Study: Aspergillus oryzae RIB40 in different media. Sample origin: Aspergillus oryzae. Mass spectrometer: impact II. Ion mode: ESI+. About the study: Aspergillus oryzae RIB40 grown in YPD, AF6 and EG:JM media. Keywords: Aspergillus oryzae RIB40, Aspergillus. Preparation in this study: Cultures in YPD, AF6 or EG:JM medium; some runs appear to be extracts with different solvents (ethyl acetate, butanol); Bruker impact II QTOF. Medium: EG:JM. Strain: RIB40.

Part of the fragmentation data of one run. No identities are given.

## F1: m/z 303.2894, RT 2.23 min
m/z (Th)	norm. int.
130.881	28.4
143.851	27.0
146.967	27.0
149.089	29.1
167.051	32.6
170.071	32.6
170.859	45.4
172.856	100.0
173.861	48.2
176.842	39.0
188.967	29.1
189.862	28.4
193.022	31.9
195.084	32.6
200.864	27.7
206.080	34.7
207.085	34.7
211.080	76.6
221.954	52.5
226.865	36.9
245.872	29.8
251.814	35.4

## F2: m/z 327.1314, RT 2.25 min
m/z (Th)	norm. int.
113.970	13.6
114.040	19.0
136.069	100.0
140.086	13.6
148.068	15.7
149.018	22.0
163.004	14.2
172.855	24.3
183.092	15.4
187.101	20.5
191.082	14.8
193.092	21.7
198.882	17.2
200.943	22.9
201.041	17.5
202.047	14.0
202.821	15.1
203.859	14.5
207.986	16.6
253.836	14.0
260.807	17.8
279.090	85.7

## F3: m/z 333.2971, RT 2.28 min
m/z (Th)	norm. int.
151.088	100.0
159.107	47.2
167.985	43.4
189.156	56.6
192.011	46.2
202.888	64.2
206.102	43.4
219.057	43.4
228.154	54.7
252.905	52.8
254.865	99.1
262.849	52.8
270.273	76.4
270.958	49.0
271.866	50.9
276.857	44.3
292.965	53.8
296.224	50.0
311.320	48.1
314.278	45.3
315.860	49.0
330.324	69.8

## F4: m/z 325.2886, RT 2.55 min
m/z (Th)	norm. int.
130.046	21.6
167.136	20.8
173.127	23.5
190.089	23.1
202.034	20.0
212.064	22.0
212.933	21.2
213.180	23.1
213.923	22.4
234.834	20.0
243.931	20.0
247.865	23.1
263.862	25.9
264.862	21.2
265.806	27.8
265.934	20.8
279.091	100.0
283.827	28.2
285.273	76.9
303.280	21.6
309.287	22.7
325.286	32.2

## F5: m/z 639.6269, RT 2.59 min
m/z (Th)	norm. int.
119.028	2.4
127.088	1.7
311.309	10.8
312.312	2.8
329.319	7.5
330.329	3.5
387.305	2.5
403.835	1.7
405.320	2.0
478.782	1.6
487.850	1.5
507.316	16.6
508.318	4.4
553.772	1.8
567.803	1.6
577.755	1.6
605.428	20.5
605.479	1.8
606.431	9.5
607.430	3.2
608.427	1.9
639.629	100.0

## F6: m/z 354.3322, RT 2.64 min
m/z (Th)	norm. int.
111.109	20.5
127.087	37.4
143.119	21.1
157.135	29.5
175.145	15.6
185.165	23.8
199.181	36.7
213.198	18.9
217.192	25.2
227.213	16.7
231.209	15.2
241.231	36.6
253.232	17.3
269.264	16.1
281.262	16.1
283.280	18.4
309.295	22.9
311.310	100.0
312.313	33.9
329.322	74.5
330.325	24.1
352.338	19.0

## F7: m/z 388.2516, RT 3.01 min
m/z (Th)	norm. int.
149.018	42.2
167.027	48.4
177.107	25.0
210.069	14.3
221.132	27.0
238.874	14.3
241.173	37.0
241.193	12.9
257.860	16.2
258.108	13.1
259.188	27.0
264.922	16.2
279.153	24.3
287.135	15.7
308.869	15.0
311.162	20.8
331.215	13.6
343.880	15.7
368.885	15.5
371.224	100.0
372.227	27.2
388.253	19.6

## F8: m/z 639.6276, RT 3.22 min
m/z (Th)	norm. int.
133.044	58.6
141.103	22.8
149.038	42.9
157.134	63.0
171.151	58.6
199.185	28.0
209.008	42.2
213.199	29.1
241.228	63.4
291.120	29.5
311.310	88.4
312.318	31.3
321.737	20.9
329.321	100.0
330.318	26.9
371.310	36.6
374.304	20.9
507.316	40.7
508.326	24.3
605.428	27.6
606.432	43.3
639.635	21.6

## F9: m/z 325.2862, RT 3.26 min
m/z (Th)	norm. int.
151.140	10.5
167.138	10.7
167.171	12.3
183.098	11.3
209.030	13.9
209.159	12.5
217.851	10.5
219.206	10.9
245.798	10.7
247.174	11.3
247.974	15.3
255.915	17.7
266.862	12.7
279.088	48.2
285.276	100.0
286.278	29.6
286.852	11.3
303.288	15.5
307.211	14.3
311.310	30.0
323.150	10.7
325.289	57.1

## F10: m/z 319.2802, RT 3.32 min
m/z (Th)	norm. int.
131.082	22.1
137.879	18.4
162.882	19.1
172.857	21.0
184.037	19.5
186.893	25.7
188.873	19.1
194.843	17.7
196.948	18.0
197.796	18.4
197.888	17.3
200.864	22.1
202.868	21.3
205.077	19.5
205.873	17.7
214.825	24.3
215.176	19.8
215.861	22.4
220.888	22.1
243.085	17.7
245.874	18.8
256.259	100.0

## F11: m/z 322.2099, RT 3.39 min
m/z (Th)	norm. int.
141.964	35.3
156.004	43.6
159.965	26.3
181.095	32.7
189.833	23.1
190.866	34.6
201.041	25.6
202.044	27.6
211.091	28.9
213.863	31.4
214.894	44.9
225.877	23.7
232.815	27.6
235.868	35.3
236.970	26.9
241.149	26.3
241.993	34.6
247.843	23.7
262.251	23.7
279.088	100.0
280.093	36.5
285.011	33.3

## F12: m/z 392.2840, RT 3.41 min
m/z (Th)	norm. int.
149.017	100.0
167.027	56.7
174.981	14.8
181.046	16.1
195.016	15.1
195.115	15.8
206.968	15.1
226.063	17.0
270.024	24.5
279.155	26.7
297.020	15.8
302.051	16.4
311.290	15.1
315.094	19.1
316.007	16.7
329.122	16.7
329.999	20.9
330.064	20.3
337.049	17.0
344.856	15.5
376.072	35.8
378.096	15.1
